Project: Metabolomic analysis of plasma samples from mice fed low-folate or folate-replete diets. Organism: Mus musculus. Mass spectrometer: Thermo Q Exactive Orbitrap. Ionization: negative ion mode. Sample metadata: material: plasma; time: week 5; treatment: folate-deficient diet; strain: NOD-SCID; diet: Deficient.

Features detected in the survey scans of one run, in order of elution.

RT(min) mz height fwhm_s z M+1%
9.77 370.870 2.9e4 19 - -
9.77 249.980 2.7e4 6 - -
9.79 74.025 2.4e5 9 - -
9.79 355.979 1.5e5 9 - -
9.79 144.028 9.9e4 9 - -
9.79 265.083 8.9e4 12 - -
9.79 175.062 7.7e4 47 - -
9.79 337.968 7.6e4 11 - -
9.79 307.115 6.6e4 12 - -
9.79 288.106 5.8e4 9 - -
9.79 144.016 4.9e4 12 - -
9.79 238.040 4.5e4 9 - -
9.79 168.014 4.3e4 8 - -
9.79 166.994 4.2e4 21 - -
9.79 279.998 4.1e4 9 - -
9.79 219.993 4.1e4 11 - -
9.79 597.601 3.7e4 21 - -
9.79 231.982 3.6e4 11 - -
9.79 145.992 3.6e4 9 - -
9.79 292.068 3.0e4 21 - -
9.81 340.068 1.9e5 14 1 20
9.81 282.008 1.2e5 11 - -
9.81 337.078 7.7e4 12 - -
9.81 253.042 4.1e4 7 - -
9.81 538.003 3.7e4 8 - -
9.81 359.986 3.6e4 8 - -
9.81 208.009 3.6e4 6 - -
9.81 173.057 3.5e4 9 - -
9.81 184.008 3.5e4 12 - -
9.81 77.029 3.3e4 12 - -
9.81 154.088 2.9e4 83 - -
9.83 302.056 4.6e4 11 - -
9.83 236.031 4.0e4 11 - -
9.83 211.025 3.8e4 22 - -
9.83 872.605 3.6e4 138 - -
9.83 209.935 3.1e4 18 - -
9.83 137.987 2.8e4 28 - -
9.83 284.990 2.7e4 9 - -
9.85 382.101 2.9e5 9 1 15
9.85 301.114 1.1e5 8 - -
9.85 329.125 9.0e4 67 - -
9.85 189.041 7.1e4 19 - -
9.85 273.071 5.9e4 7 - -
9.85 898.413 4.8e4 28 - -
9.85 315.025 3.9e4 9 - -
9.85 295.053 3.2e4 7 - -
9.85 181.087 3.2e4 96 - -
9.85 78.967 2.7e4 75 - -
9.87 306.077 2.8e5 38 1 13
9.87 293.043 9.7e4 11 - -
9.87 146.051 6.0e4 11 - -
9.87 223.995 3.2e4 7 - -
9.89 315.082 2.4e5 8 - -
9.89 321.095 1.2e5 9 - -
9.89 208.021 1.0e5 14 - -
9.89 321.085 1.0e5 12 - -
9.89 133.087 7.2e4 15 - -
9.89 184.002 6.0e4 12 - -
9.89 343.077 5.8e4 8 - -
9.89 186.026 5.6e4 12 - -
9.89 182.059 5.6e4 18 - -
9.89 357.134 5.4e4 6 - -
9.89 488.162 4.7e4 11 - -
9.89 260.078 4.1e4 11 - -
9.89 337.051 3.9e4 8 - -
9.89 365.059 3.6e4 9 - -
9.89 349.126 3.5e4 6 - -
9.89 133.046 3.4e4 6 - -
9.89 214.035 3.4e4 11 - -
9.89 250.020 3.1e4 9 - -
9.91 205.833 3.0e5 128 - -
9.91 397.989 2.7e5 9 1 17
9.91 365.106 1.8e5 9 - -
9.91 320.012 1.4e5 12 - -
9.91 385.177 1.1e5 12 1 29
9.91 337.063 9.7e4 8 - -
9.91 299.103 8.7e4 11 - -
9.91 404.003 6.5e4 11 - -
9.91 359.045 5.5e4 11 - -
9.91 131.077 5.3e4 9 - -
9.91 174.080 3.4e4 5 - -
9.91 202.004 3.4e4 13 - -
9.91 307.104 3.2e4 12 - -
9.91 349.055 3.2e4 11 - -
9.91 282.252 3.2e4 72 - -
9.93 151.057 2.1e5 9 - -
9.93 349.138 1.1e5 8 - -
9.93 426.032 9.9e4 13 - -
9.93 129.033 8.1e4 12 - -
9.93 107.067 8.1e4 12 - -
9.93 157.062 7.5e4 9 - -
9.93 343.112 6.9e4 8 - -
9.93 371.120 6.5e4 8 - -
9.93 269.076 5.7e4 9 - -
9.93 294.766 5.2e4 86 - -
9.93 175.086 5.0e4 12 - -
9.93 205.072 4.9e4 34 - -
9.93 321.142 4.2e4 7 - -
9.93 562.184 3.1e4 6 - -
9.93 172.001 3.0e4 9 - -
9.93 173.082 2.8e4 19 - -
9.95 212.045 7.2e4 12 - -
9.95 185.057 6.9e4 9 - -
9.95 393.149 6.8e4 11 - -
9.95 132.080 5.3e4 11 - -
9.95 309.081 5.1e4 25 - -
9.95 516.205 5.0e4 11 - -
9.95 230.046 4.5e4 14 - -
9.95 326.025 4.5e4 11 - -
9.95 127.077 3.9e4 84 - -
9.95 381.080 3.8e4 8 - -
9.95 356.040 3.8e4 11 - -
9.95 226.019 3.3e4 9 - -
9.95 244.059 3.3e4 14 - -
9.95 203.068 3.1e4 11 - -
9.95 568.245 3.0e4 6 - -
9.95 281.151 2.8e4 64 - -
9.97 236.063 1.6e5 14 - -
9.97 177.041 1.2e5 20 - -
9.97 254.061 5.8e4 11 - -
9.97 214.069 5.4e4 8 - -
9.97 178.060 3.6e4 12 - -
9.97 197.042 3.2e4 12 - -
9.97 273.992 3.0e4 13 - -
9.97 216.052 2.8e4 15 - -
9.99 130.051 3.1e5 11 - -
9.99 348.054 3.1e5 13 - -
9.99 156.031 7.0e4 21 - -
9.99 302.035 6.3e4 13 - -
9.99 131.079 3.3e4 7 - -
9.99 252.037 2.8e4 18 - -
9.99 456.000 2.7e4 9 - -
9.99 111.045 2.7e4 43 - -
10.01 300.049 2.3e5 13 1 12
10.01 283.105 1.6e5 11 - -
10.01 408.021 4.9e4 12 - -
10.03 245.013 1.4e5 15 - -
10.03 267.072 9.1e4 12 - -
10.03 218.067 5.3e4 13 - -
10.03 357.140 4.7e4 7 - -
10.03 137.036 3.8e4 11 - -
10.03 334.119 3.6e4 9 - -
10.03 461.161 2.9e4 36 - -
10.03 242.997 2.8e4 9 - -
10.03 301.066 2.7e4 7 - -
10.05 131.035 1.4e5 13 - -
10.05 136.044 1.4e5 6 - -
10.05 142.051 1.2e5 13 - -
10.05 155.035 3.9e4 14 - -
10.05 339.094 3.5e4 14 - -
10.05 329.109 3.1e4 7 - -
10.05 186.041 2.8e4 7 - -
10.05 153.092 2.7e4 32 - -
10.07 182.044 1.7e5 8 - -
10.07 92.048 1.6e5 11 - -
10.07 264.987 2.7e4 9 - -
10.09 136.038 1.6e5 11 - -
10.09 133.027 1.2e5 11 - -
10.09 388.984 1.1e5 11 - -
10.09 115.004 9.7e4 17 - -
10.09 383.974 8.3e4 9 - -
10.09 119.030 5.3e4 8 - -
10.09 139.045 5.1e4 12 - -
10.09 297.071 4.4e4 6 - -
10.09 162.049 4.0e4 17 - -
10.09 221.082 2.7e4 45 - -
10.09 259.977 2.7e4 7 - -
10.11 154.012 1.7e5 11 - -
10.11 119.017 9.7e4 11 - -
10.11 199.015 7.3e4 11 - -
10.11 292.060 7.1e4 8 - -
10.11 194.005 4.9e4 11 - -
10.11 222.036 4.7e4 9 - -
10.11 311.007 3.7e4 8 - -
10.11 287.050 3.2e4 6 - -
10.11 419.012 3.1e4 25 - -
10.11 177.021 2.8e4 8 - -
10.11 96.009 2.7e4 75 - -
10.13 137.036 5.4e4 12 - -
10.13 479.157 4.7e4 7 - -
10.13 331.037 4.0e4 6 - -
10.13 624.148 3.9e4 21 - -
10.15 212.963 1.2e5 10 - -
10.15 271.119 3.3e4 7 - -
10.17 326.962 2.5e5 10 - -
10.17 192.989 1.6e5 11 - -
10.17 264.041 9.8e4 11 - -
10.17 404.939 7.3e4 8 - -
10.17 78.959 7.3e4 8 - -
10.17 211.002 5.5e4 11 - -
10.17 254.034 5.0e4 10 - -
10.17 241.095 3.8e4 14 - -
10.17 202.036 3.4e4 10 - -
10.17 210.987 3.3e4 7 - -
10.17 240.001 2.9e4 8 - -
10.17 343.021 2.8e4 7 - -
10.17 334.948 2.8e4 8 - -
10.19 117.019 3.1e5 6 - -
10.19 203.835 2.7e5 128 - -
10.19 248.984 1.8e5 10 - -
10.19 252.956 3.8e4 10 - -
10.19 154.999 3.4e4 8 - -
10.19 344.972 3.2e4 8 - -
10.19 221.067 3.1e4 37 - -
10.19 382.095 2.8e4 7 - -
10.21 194.906 1.3e5 82 - -
10.21 268.086 7.4e4 11 - -
10.21 292.768 4.3e4 85 - -
10.21 465.305 2.7e4 29 - -
10.23 164.057 9.8e4 17 - -
10.23 363.984 7.2e4 18 - -
10.23 288.909 6.1e4 23 - -
10.23 316.982 4.3e4 10 - -
10.25 286.912 1.4e5 23 - -
10.25 293.891 8.6e4 25 - -
10.25 370.870 7.6e4 25 - -
10.25 396.866 4.4e4 46 - -
10.25 338.896 4.3e4 43 - -
10.25 441.961 4.0e4 17 - -
10.25 435.079 2.9e4 14 - -
10.25 199.954 2.7e4 71 - -
10.27 310.903 2.7e5 24 - -
10.27 156.944 1.4e5 34 - -
10.29 234.922 1.1e5 25 - -
10.29 313.932 6.1e4 26 - -
10.29 411.091 5.5e4 40 - -
10.29 256.094 4.7e4 11 - -
10.29 312.900 3.7e4 30 - -
10.29 209.013 2.7e4 17 - -
10.31 296.087 2.3e5 10 1 13
10.31 233.925 1.8e5 25 - -
10.31 318.069 5.4e4 11 - -
10.31 294.889 5.3e4 26 - -
10.31 467.142 5.1e4 20 - -
10.31 312.061 2.9e4 6 - -
10.33 112.041 2.8e5 18 1 6
10.33 174.955 2.7e5 32 - -
10.33 155.947 2.2e5 26 - -
10.33 190.018 1.7e5 19 - -
10.33 210.029 1.4e5 8 - -
10.33 166.015 1.4e5 10 - -
10.33 357.105 1.3e5 11 - -
10.33 122.025 7.2e4 11 - -
10.33 406.903 5.6e4 49 - -
10.33 380.863 3.6e4 43 - -
10.33 194.025 3.4e4 20 - -
10.33 141.067 3.4e4 12 - -
10.33 192.019 2.9e4 8 - -
10.34 336.899 2.0e5 50 1 27
10.34 203.068 1.5e5 11 - -
10.34 185.057 1.2e5 11 - -
10.34 232.011 8.7e4 11 - -
10.34 174.962 5.8e4 34 - -
10.34 115.044 5.4e4 15 - -
10.34 311.902 5.3e4 24 - -
10.34 503.163 4.3e4 17 - -
10.34 648.202 3.6e4 15 - -
10.34 136.937 3.4e4 30 - -
10.34 253.033 3.2e4 11 - -
10.36 193.036 2.4e5 13 - -
10.36 303.132 2.0e5 11 1 13
10.36 225.050 5.8e4 10 - -
10.36 103.004 5.6e4 12 - -
10.36 325.114 3.0e4 11 - -
10.38 243.099 5.4e4 13 - -
10.38 328.982 5.2e4 12 - -
10.38 235.954 4.3e4 27 - -
10.40 175.025 1.3e5 12 - -
10.40 222.008 1.1e5 11 - -
10.40 204.914 6.9e4 38 - -
10.40 140.966 6.8e4 43 - -
10.40 324.946 6.2e4 10 - -
10.40 259.921 5.8e4 49 - -
10.42 73.030 2.6e5 12 - -
10.42 168.991 1.4e5 10 - -
10.42 207.830 1.1e5 127 - -
10.42 251.004 1.1e5 11 - -
10.42 134.973 8.8e4 38 - -
10.42 335.903 5.3e4 49 - -
10.42 94.978 3.8e4 8 - -
10.42 244.906 3.7e4 32 - -
10.42 156.952 3.3e4 32 - -
10.42 297.918 2.7e4 42 - -
10.42 474.843 2.7e4 38 - -
10.44 276.932 9.8e4 53 - -
10.44 257.925 8.0e4 55 - -
10.44 246.969 5.9e4 12 - -
10.44 260.024 5.8e4 13 - -
10.44 320.896 5.4e4 42 - -
10.44 220.937 5.4e4 52 - -
10.44 246.930 4.1e4 37 - -
10.44 139.002 3.3e4 11 - -
10.44 420.856 2.9e4 15 - -
10.44 176.930 2.8e4 29 - -
10.46 298.914 1.1e5 44 1 20
10.46 188.940 8.8e4 40 - -
10.46 134.961 7.4e4 37 - -
10.46 156.955 6.1e4 30 - -
10.46 312.012 3.7e4 31 - -
10.46 234.933 3.6e4 31 - -
10.46 436.859 2.8e4 33 - -
10.46 228.958 2.7e4 10 - -
10.48 258.921 2.7e5 71 - -
10.48 99.009 2.2e5 24 - -
10.48 162.960 1.3e5 42 - -
10.48 228.932 9.0e4 37 - -
10.48 140.978 6.0e4 42 - -
10.48 206.950 4.3e4 40 - -
10.50 358.881 9.0e4 34 1 27
10.50 180.959 8.9e4 36 - -
10.50 206.047 7.8e4 37 - -
10.50 280.903 7.0e4 37 - -
10.50 294.994 5.9e4 29 - -
10.50 94.978 3.8e4 91 - -
10.50 279.907 2.8e4 25 - -
10.52 390.982 3.1e5 18 1 15
10.52 442.963 2.0e5 18 1 22
10.52 194.940 1.3e5 36 - -
10.52 520.940 6.6e4 17 1 28
10.52 74.994 6.4e4 59 - -
10.52 460.974 6.3e4 11 - -
10.52 188.986 5.5e4 18 - -
10.52 313.005 4.9e4 19 - -
10.52 398.874 2.7e4 39 - -
10.54 111.009 3.0e5 18 1 5
10.54 85.030 2.1e5 23 - -
10.54 284.974 9.4e4 17 - -
10.54 389.986 9.0e4 18 - -
10.54 408.993 5.9e4 15 - -
10.54 364.986 5.5e4 19 - -
10.54 152.971 3.7e4 46 - -
10.54 275.032 3.2e4 13 - -
10.54 206.997 3.0e4 15 - -
10.56 122.968 9.6e4 43 - -
10.56 83.014 8.3e4 19 - -
10.56 222.916 5.1e4 38 - -
10.56 231.051 3.8e4 11 - -
10.56 275.936 3.3e4 49 - -
10.56 382.996 2.9e4 18 - -
10.58 233.078 2.0e5 10 1 10
10.58 253.050 1.1e5 11 - -
10.58 282.108 1.1e5 11 - -
10.58 152.981 6.6e4 18 - -
10.58 307.152 6.0e4 11 - -
10.58 328.926 4.2e4 50 - -
10.58 255.060 3.9e4 10 - -
10.58 260.918 2.7e4 51 - -
10.60 260.126 3.0e5 11 1 10
10.60 300.992 4.8e4 12 - -
10.60 193.024 3.7e4 14 - -
10.60 130.999 3.6e4 20 - -
10.62 198.955 1.8e5 82 - -
10.62 265.006 6.4e4 12 - -
10.62 160.025 4.5e4 12 - -
10.62 151.985 2.9e4 12 - -
10.64 243.024 2.5e5 14 - -
10.64 140.012 2.5e5 12 - -
10.64 260.999 2.4e5 12 - -
10.64 247.031 1.0e5 15 - -
10.64 120.013 7.5e4 14 - -
10.64 474.935 6.3e4 12 - -
10.64 217.990 3.0e4 12 - -
10.64 276.973 2.7e4 11 - -
10.66 326.966 5.5e4 12 - -
10.66 269.013 4.4e4 12 - -
10.66 182.971 4.3e4 8 - -
10.66 101.021 3.5e4 7 - -
10.66 266.999 3.5e4 11 - -
10.66 233.947 2.9e4 10 - -
10.66 224.987 2.7e4 10 - -
10.68 344.977 2.8e5 12 1 15
10.68 197.958 5.2e4 63 - -
10.68 100.041 3.1e4 53 - -
10.68 172.026 2.8e4 32 - -
10.70 166.997 2.6e5 10 - -
10.70 396.958 1.9e5 12 1 18
10.70 105.038 1.2e5 12 - -
10.70 206.989 1.0e5 10 - -
10.70 422.954 8.5e4 12 1 27
10.70 343.980 8.3e4 10 - -
10.70 318.980 4.3e4 11 - -
10.70 296.764 3.4e4 105 - -
10.70 184.995 3.2e4 8 - -
10.70 313.018 2.8e4 8 - -
10.72 296.123 8.6e4 10 - -
10.72 242.913 5.8e4 12 - -
10.72 272.961 4.1e4 11 - -
10.74 274.141 3.1e5 12 1 12
10.74 208.098 2.8e4 78 - -
10.74 160.991 2.7e4 7 - -
10.76 260.089 1.1e5 11 - -
10.76 94.983 3.4e4 17 - -
10.78 201.052 7.9e4 8 - -
10.78 264.973 4.9e4 8 - -
10.78 500.931 4.0e4 10 - -
10.78 167.997 3.6e4 7 - -
10.78 94.984 3.3e4 13 - -
10.80 372.972 1.5e5 8 - -
10.80 335.063 8.5e4 7 - -
10.80 468.959 8.3e4 7 - -
